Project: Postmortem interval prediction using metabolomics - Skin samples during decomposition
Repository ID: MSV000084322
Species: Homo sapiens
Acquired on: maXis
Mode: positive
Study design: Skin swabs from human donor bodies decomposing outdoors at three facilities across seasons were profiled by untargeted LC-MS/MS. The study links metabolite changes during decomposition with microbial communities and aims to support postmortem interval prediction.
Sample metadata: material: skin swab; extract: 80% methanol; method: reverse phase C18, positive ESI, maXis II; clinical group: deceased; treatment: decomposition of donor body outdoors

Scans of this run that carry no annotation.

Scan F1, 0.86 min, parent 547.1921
strong (>30%): 337.1043 338.1075
medium (5-30%): 233.0751
weak (<5%): 233.0403 234.0869 186.0343 338.2272 545.2597 338.0102 388.1727

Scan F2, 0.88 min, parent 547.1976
strong (>30%): 337.1057
medium (5-30%): 233.0765 338.1149
weak (<5%): 339.1242 261.1123 203.0302 221.0347 134.9715 430.9594 220.9871

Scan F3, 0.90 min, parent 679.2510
strong (>30%): 365.1341 337.1049
medium (5-30%): 366.1361 338.0865
weak (<5%): 367.1370 339.0944 366.0757 365.2998 365.0373 202.9908

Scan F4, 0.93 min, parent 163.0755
strong (>30%): 163.0783
medium (5-30%): 105.0303 127.0802 106.0206 145.0715

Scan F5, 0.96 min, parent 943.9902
strong (>30%): 922.0311 373.9529 698.7635 551.0170 365.1546 545.9210 846.9270 433.1118 534.6880 773.0488

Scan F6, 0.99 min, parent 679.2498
strong (>30%): 365.1357 337.1055
medium (5-30%): 366.1364 338.1076 367.1383
weak (<5%): 365.0124 204.0807 265.1333 366.0605 165.0586

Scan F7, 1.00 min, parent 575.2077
strong (>30%): 337.1008 365.1389 261.1122 366.1391
medium (5-30%): 337.0639 314.0625 338.1051 233.0773 367.1539 214.7845

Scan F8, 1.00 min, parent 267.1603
strong (>30%): 267.1583
medium (5-30%): 178.9907 141.0965 135.1047 251.0560 111.0798 223.1830 105.0324 244.0278 209.0049

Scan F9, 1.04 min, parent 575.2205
strong (>30%): 337.0987 365.1389 261.1100
medium (5-30%): 366.1324 338.1053 557.1163 442.9749 261.0319 233.0748 406.0331

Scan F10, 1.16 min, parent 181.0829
strong (>30%): 177.9777 155.0539
medium (5-30%): 173.0352

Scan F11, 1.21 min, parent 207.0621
strong (>30%): 207.0591 105.0355
medium (5-30%): 199.1039 149.0943 130.8487 171.1104
weak (<5%): 105.1031

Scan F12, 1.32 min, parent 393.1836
strong (>30%): 233.0790
medium (5-30%): 234.0717 149.0660 183.0687 235.0271 261.1022 149.0265 280.0743 327.1646 232.8889

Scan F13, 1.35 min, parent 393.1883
strong (>30%): 233.0794
medium (5-30%): 234.0816 233.0370 183.0958 327.0959 235.0387 273.0824 234.0325 275.0557
weak (<5%): 276.1137

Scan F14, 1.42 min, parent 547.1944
strong (>30%): 337.1023
medium (5-30%): 338.1087 233.0829 336.9956 234.0665 234.0809 303.0456 336.9642 373.1547 480.0018

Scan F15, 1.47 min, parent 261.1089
strong (>30%): 261.1077
medium (5-30%): 143.1058 202.0012
weak (<5%): 259.1651 91.0393 180.0272 126.1007 243.0393 196.1362 257.0699

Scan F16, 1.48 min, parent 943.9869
strong (>30%): 943.9952
medium (5-30%): 337.0983 903.0129 470.9760 664.2687 663.3380 253.0634 230.0481 745.2712 790.9565

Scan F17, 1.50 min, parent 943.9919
strong (>30%): 943.9855
medium (5-30%): 697.1104 506.9040 526.7906 613.0211
weak (<5%): 337.0959 433.9600 771.1050 901.9689 685.1993

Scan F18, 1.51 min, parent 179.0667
strong (>30%): 179.0676
medium (5-30%): 119.0499

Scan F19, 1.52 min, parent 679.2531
strong (>30%): 365.1329 337.1077
medium (5-30%): 366.1418 338.1073
weak (<5%): 121.8424 507.3011 235.0004 597.9417 644.8950 335.1797

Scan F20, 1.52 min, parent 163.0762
strong (>30%): 163.0747
medium (5-30%): 105.0341

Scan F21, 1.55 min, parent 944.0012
strong (>30%): 943.9972
medium (5-30%): 603.3215 768.5928 233.0657 413.9397 647.4427 368.9693 460.5028 337.1002 341.9229

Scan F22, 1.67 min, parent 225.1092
strong (>30%): 225.1102
medium (5-30%): 207.0692 201.0200

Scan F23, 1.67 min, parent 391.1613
strong (>30%): 233.0827
medium (5-30%): 233.0333 365.2026 303.0616 263.2457 149.0192 178.9720 209.0942 196.9967 234.0286

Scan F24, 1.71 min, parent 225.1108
strong (>30%): 225.1095
medium (5-30%): 206.0811 127.1136 139.0441 149.0709 207.1329 215.0133
weak (<5%): 167.1477

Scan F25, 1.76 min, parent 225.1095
strong (>30%): 195.0467 151.0890 127.0965 189.1126
medium (5-30%): 99.0450

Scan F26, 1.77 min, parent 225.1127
strong (>30%): 225.1127
medium (5-30%): 177.0067 159.9514 123.0485 165.0098 119.0809 153.0235

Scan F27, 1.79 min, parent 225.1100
strong (>30%): 153.0929 185.0892 159.9700 105.0379 119.0397 165.0888 123.0801 199.0469 217.2428
medium (5-30%): 209.1541

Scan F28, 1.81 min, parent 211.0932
strong (>30%): 149.0609
medium (5-30%): 105.0357 148.8114 180.0338 149.0056 107.0799 150.0647 97.0731 125.1035 172.9732

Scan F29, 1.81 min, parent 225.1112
strong (>30%): 225.1098
medium (5-30%): 165.0773 105.0127 163.0687 190.0951

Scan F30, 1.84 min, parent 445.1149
strong (>30%): 233.0764
medium (5-30%): 233.0321 234.0367 299.1133 425.1302 247.0845 433.2335 235.1034 233.0084 299.0490

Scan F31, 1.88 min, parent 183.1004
strong (>30%): 183.0991
medium (5-30%): 131.9792 159.9627 159.9335 81.0721 119.0680 116.9700 147.0696 177.1154 97.0630

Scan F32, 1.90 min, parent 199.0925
strong (>30%): 199.0918
medium (5-30%): 183.1120 105.0342 125.0604 165.1004 99.0465 160.0343 141.0865 139.0757
weak (<5%): 106.0365

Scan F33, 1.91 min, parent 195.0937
strong (>30%): 113.0620 105.0311 189.0128 177.0251

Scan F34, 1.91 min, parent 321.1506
strong (>30%): 321.1516
medium (5-30%): 303.1407 243.1181 319.2173 223.0904 304.1949 303.1028 165.1435 215.0246 215.1451

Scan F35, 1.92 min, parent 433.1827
strong (>30%): 233.0779
medium (5-30%): 223.0917 225.1015 234.0795 221.0555 233.0250 215.0238
weak (<5%): 289.0971 234.0326 287.0559

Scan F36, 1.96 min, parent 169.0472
strong (>30%): 169.0469
medium (5-30%): 141.0534 162.9773 99.1140 141.0061 151.0766 122.1048 141.0247 120.9786 109.0200

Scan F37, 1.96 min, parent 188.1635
strong (>30%): 188.1653 129.0830
medium (5-30%): 123.0786 151.1067

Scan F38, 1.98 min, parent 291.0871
strong (>30%): 165.0564 139.0327 123.0420 259.1205
medium (5-30%): 207.0435 147.0504 181.0251 165.0339 249.0913 279.0728

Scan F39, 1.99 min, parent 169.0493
strong (>30%): 169.0471
medium (5-30%): 141.0503 109.0293
weak (<5%): 109.0672 152.0449 151.0569 111.0091 153.0161 124.9779 122.8811

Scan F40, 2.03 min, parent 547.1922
strong (>30%): 337.1051
medium (5-30%): 338.0985 233.0783
weak (<5%): 233.0487 545.1859 545.1521 335.1533 239.0340 520.4581 217.0686

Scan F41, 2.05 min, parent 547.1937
strong (>30%): 337.1026
medium (5-30%): 338.1112 233.0769
weak (<5%): 338.0775 337.0266 124.1236 205.0285 365.1344 407.0301 95.0126

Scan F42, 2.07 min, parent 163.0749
strong (>30%): 163.0767 105.0342

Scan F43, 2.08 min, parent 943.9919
strong (>30%): 943.9911
medium (5-30%): 233.0715 446.9958 709.1911 116.0693 423.0895 635.2767 319.0286 498.0915 500.1435

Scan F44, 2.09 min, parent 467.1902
strong (>30%): 467.1925
medium (5-30%): 267.1416 337.1044 239.0894 265.0710 224.1006 257.0826 139.0505 303.1401 275.0399

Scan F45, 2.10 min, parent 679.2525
strong (>30%): 365.1362 337.1049
medium (5-30%): 338.1114 366.1381 366.1118
weak (<5%): 365.2707 467.1847 367.1444 364.9635 233.0872

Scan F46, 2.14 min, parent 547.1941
strong (>30%): 337.1046
medium (5-30%): 338.1118 233.0793
weak (<5%): 161.0569 235.0552 233.0443 339.1096 545.1674 301.0695 348.1197

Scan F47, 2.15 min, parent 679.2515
strong (>30%): 365.1358 337.1043
medium (5-30%): 366.1371 338.1068 367.1426
weak (<5%): 339.1159 269.0004 325.1496 158.9004 253.0973

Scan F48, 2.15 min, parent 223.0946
strong (>30%): 223.0938
medium (5-30%): 207.1682 123.0819 177.0760
weak (<5%): 221.0219

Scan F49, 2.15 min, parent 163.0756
strong (>30%): 105.0315 105.0196 135.0695
medium (5-30%): 95.0796

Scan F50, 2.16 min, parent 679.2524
strong (>30%): 365.1368 337.1056
medium (5-30%): 366.1394 338.1128
weak (<5%): 367.1470 366.0744 285.1319 368.0753 536.1018 365.0127

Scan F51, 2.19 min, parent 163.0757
strong (>30%): 105.0348 129.0790 106.0220
medium (5-30%): 106.0387

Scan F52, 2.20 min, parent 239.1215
strong (>30%): 239.1244 163.0714 164.0771
medium (5-30%): 117.0556 221.0845 161.0954 179.1017 181.0896 223.0517 123.0429

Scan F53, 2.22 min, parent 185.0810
strong (>30%): 153.0610 121.1029 149.0321 170.0677 107.0755 167.0642 125.0469 168.1008
medium (5-30%): 152.9889

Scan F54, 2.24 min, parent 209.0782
strong (>30%): 209.0764
medium (5-30%): 149.0606 105.0332 178.0572 190.1216
weak (<5%): 95.0530 194.0493 191.1740 125.0466 200.9965

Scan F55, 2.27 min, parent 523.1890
strong (>30%): 337.1041
medium (5-30%): 338.1125 209.0783 185.0843 295.9110 391.0892 252.1416 365.1429 309.1367 196.0285

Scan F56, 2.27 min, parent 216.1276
strong (>30%): 197.0017 179.1193 143.1004 196.1111 91.0495 125.0634 127.0748 198.8638 199.0961 200.0953

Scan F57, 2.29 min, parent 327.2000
strong (>30%): 177.1143 133.0892 325.2063 89.0536 283.1839 178.1136 249.1050 133.0701 200.9607 113.0270

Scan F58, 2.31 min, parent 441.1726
strong (>30%): 441.1727
medium (5-30%): 233.0809 251.1330 215.0327 265.0705 383.0580
weak (<5%): 427.1654 307.1247 229.0376 204.0705

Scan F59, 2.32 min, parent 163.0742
strong (>30%): 105.0328 163.0775

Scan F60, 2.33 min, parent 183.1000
strong (>30%): 183.0989 159.9682
medium (5-30%): 165.1306 123.0480 165.0577 167.1066 125.0549 177.9830 154.9647 141.9574

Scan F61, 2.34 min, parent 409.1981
strong (>30%): 409.1922 391.2005
medium (5-30%): 339.2220 407.1936 233.0685 265.1038 261.0702 392.2126 197.0034 241.1507

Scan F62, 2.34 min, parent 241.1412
strong (>30%): 241.1395
medium (5-30%): 164.0730 123.0728 99.0379 101.0575 223.1657 118.1042 129.0937 130.9873 182.0815

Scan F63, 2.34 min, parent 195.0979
strong (>30%): 195.0968
medium (5-30%): 167.0664 135.0818 186.9691 179.0964 193.1020 95.0848 179.0679 105.0266

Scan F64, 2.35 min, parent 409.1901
strong (>30%): 409.1897 391.1984
medium (5-30%): 357.2285 407.1596 163.0699 349.0549 122.1010 101.0539 215.0277 385.2145

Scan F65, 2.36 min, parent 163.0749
strong (>30%): 163.0738
medium (5-30%): 105.0324

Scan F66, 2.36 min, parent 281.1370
strong (>30%): 263.0988 167.1378 97.0607 125.0829 221.2296 237.0691 265.1428 121.0660 181.1380 229.1069

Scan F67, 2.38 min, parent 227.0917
strong (>30%): 181.0456
medium (5-30%): 155.0658 166.1144 179.0767 140.0352 182.0525 167.0580 209.0809 211.1273 183.0704

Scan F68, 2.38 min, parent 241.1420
strong (>30%): 241.1416
medium (5-30%): 207.1417 207.0101 222.1229 126.0541 224.1345 185.1164 184.1693 164.1215 225.1427

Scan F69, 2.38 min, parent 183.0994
strong (>30%): 183.0976 159.9556
medium (5-30%): 177.9812 178.9796 89.9360 113.9684 165.0997 167.1008 146.9665 139.0684

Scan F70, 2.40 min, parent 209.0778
strong (>30%): 209.0782
medium (5-30%): 149.0603
weak (<5%): 105.0335 105.0159 93.0729 133.0645 166.0117 177.0611 152.9964 131.9731

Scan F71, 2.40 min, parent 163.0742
strong (>30%): 163.0717
medium (5-30%): 119.0966 105.0317 106.0297 107.0475 101.0605

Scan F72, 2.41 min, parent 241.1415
strong (>30%): 241.1397
medium (5-30%): 195.0970 183.1112 123.0535 161.1297 118.0864 95.0882 151.1110 223.1365 99.0331

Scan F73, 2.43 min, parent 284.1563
strong (>30%): 196.0691 265.1164 141.0689 226.1534 229.0749 265.1429 211.0955 119.0859 265.2510 143.0924

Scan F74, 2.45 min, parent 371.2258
strong (>30%): 133.0862 177.1167 89.0554
medium (5-30%): 221.1421 283.1623 259.0500 221.1131 369.2696 222.1164 369.1997

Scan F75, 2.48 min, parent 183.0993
strong (>30%): 183.0989
medium (5-30%): 113.0783 155.1079 97.9732 123.0520 165.0911 166.1081 124.9890 164.0062 128.0906

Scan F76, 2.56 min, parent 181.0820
strong (>30%): 181.0822
medium (5-30%): 125.0669 119.0871 135.1165 97.9719 159.9616 165.0799 137.0424 125.0940 163.1128

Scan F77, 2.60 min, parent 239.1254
strong (>30%): 239.1241 163.0761
medium (5-30%): 221.1125 117.0708 194.9589 223.1286 164.0694 109.0892 179.0665 206.0079

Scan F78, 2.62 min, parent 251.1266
strong (>30%): 251.1250
medium (5-30%): 232.1215 93.0597 166.0739 123.0721 235.0986 153.0695 185.1154 235.0791 232.0831

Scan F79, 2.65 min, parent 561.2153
strong (>30%): 387.1299
medium (5-30%): 249.0646 231.0514 337.1047 388.1378 213.0386 247.0416 561.2231 405.1325
weak (<5%): 389.1184

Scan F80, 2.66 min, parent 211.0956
strong (>30%): 211.0936 149.0607
medium (5-30%): 193.1283 175.1288 99.0488 135.0810 195.1063 105.0119 113.0629 150.0226

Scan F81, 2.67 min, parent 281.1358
strong (>30%): 281.1340
medium (5-30%): 221.0805 265.1059 163.1321 95.0836 183.0977 126.9651 265.1367 279.1905 261.0659

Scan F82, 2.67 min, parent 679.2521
strong (>30%): 365.1359 337.1025
medium (5-30%): 366.1359 365.0699 367.1426 339.1123 338.1001
weak (<5%): 339.1736 366.0645 305.1303

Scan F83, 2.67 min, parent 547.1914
strong (>30%): 337.1025
medium (5-30%): 338.1057 233.0759 481.2443 365.1294 336.9966 234.0806
weak (<5%): 264.0925 339.1026 339.1248

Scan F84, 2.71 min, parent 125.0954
strong (>30%): 125.0920
medium (5-30%): 79.0535 84.9573 108.0933 97.0963 120.9719 107.0873 81.0656

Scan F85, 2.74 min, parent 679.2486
strong (>30%): 365.1332 337.1058
medium (5-30%): 366.1371 338.1089 367.1406
weak (<5%): 519.1371 339.0923 366.0801 337.0252 369.2532

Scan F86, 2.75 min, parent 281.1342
strong (>30%): 281.1321
medium (5-30%): 279.1262 97.0315 181.0831 207.1379 225.0878 265.1506 207.1000 261.1861 209.1753

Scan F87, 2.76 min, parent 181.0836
strong (>30%): 181.0837
medium (5-30%): 165.0916 155.0661 140.9550 159.9719 164.0359 112.0506
weak (<5%): 141.9588

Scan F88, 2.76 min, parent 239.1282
strong (>30%): 163.0786 164.0779
medium (5-30%): 101.0581 179.1042 233.0629 190.0842 99.0226 125.0262 99.0424 221.0722

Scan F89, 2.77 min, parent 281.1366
strong (>30%): 281.1346
medium (5-30%): 279.1205 180.0384 193.0849 113.0953 178.9995 111.0625 207.0901 223.0923 225.1119

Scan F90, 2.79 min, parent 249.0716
strong (>30%): 249.0753
medium (5-30%): 135.0802 243.9050 107.0499 233.1127 213.1558 183.0578 181.0929 195.1351 109.0692

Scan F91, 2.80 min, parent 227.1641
strong (>30%): 209.1563 165.0525 209.1176
medium (5-30%): 151.1131 190.1308 165.0268 123.1078 208.1350 127.1118 99.0413

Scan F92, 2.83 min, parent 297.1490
strong (>30%): 279.1371 237.0904 261.1260
medium (5-30%): 251.1125 225.0815 223.1077 211.0756 191.0834 295.1393 280.1334

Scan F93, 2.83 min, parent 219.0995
strong (>30%): 173.1181 215.0146 173.0996 201.0000 109.0976
medium (5-30%): 105.0397 195.0504 110.0944 201.1093 173.0624

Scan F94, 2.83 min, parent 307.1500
strong (>30%): 307.1507
medium (5-30%): 289.1408 267.0827 165.1147 167.0745 181.1205 118.9293 167.0956 206.0325 221.1329

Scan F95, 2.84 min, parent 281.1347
strong (>30%): 281.1387
medium (5-30%): 112.0901 183.1140 279.1138 265.1827 183.0647 225.1064 265.1421 223.1284 221.1196

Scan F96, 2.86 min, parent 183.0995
strong (>30%): 183.0998
medium (5-30%): 160.9574 105.0384 113.9530 111.0677 165.0298 105.0149 123.0361 166.1154 179.9939

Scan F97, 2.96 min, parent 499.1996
strong (>30%): 337.1061 499.1929
medium (5-30%): 338.1055 267.1553 181.0531
weak (<5%): 199.0612 273.0909 298.1219 343.0958 338.0652

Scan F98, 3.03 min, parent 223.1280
strong (>30%): 223.1305
medium (5-30%): 111.0816 123.1146 165.1326 207.1413 93.0713
weak (<5%): 95.0839 207.0941 103.0352 217.0352

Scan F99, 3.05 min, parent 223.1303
strong (>30%): 189.0903 161.1341 218.0424 179.1093 189.1166 205.0866 207.1391
medium (5-30%): 187.1168 196.1174 109.0621

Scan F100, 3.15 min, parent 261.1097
strong (>30%): 261.1062
medium (5-30%): 225.1513 259.2112 207.1445
weak (<5%): 200.1340 199.0964 110.0899 208.1427 109.1032 183.1403
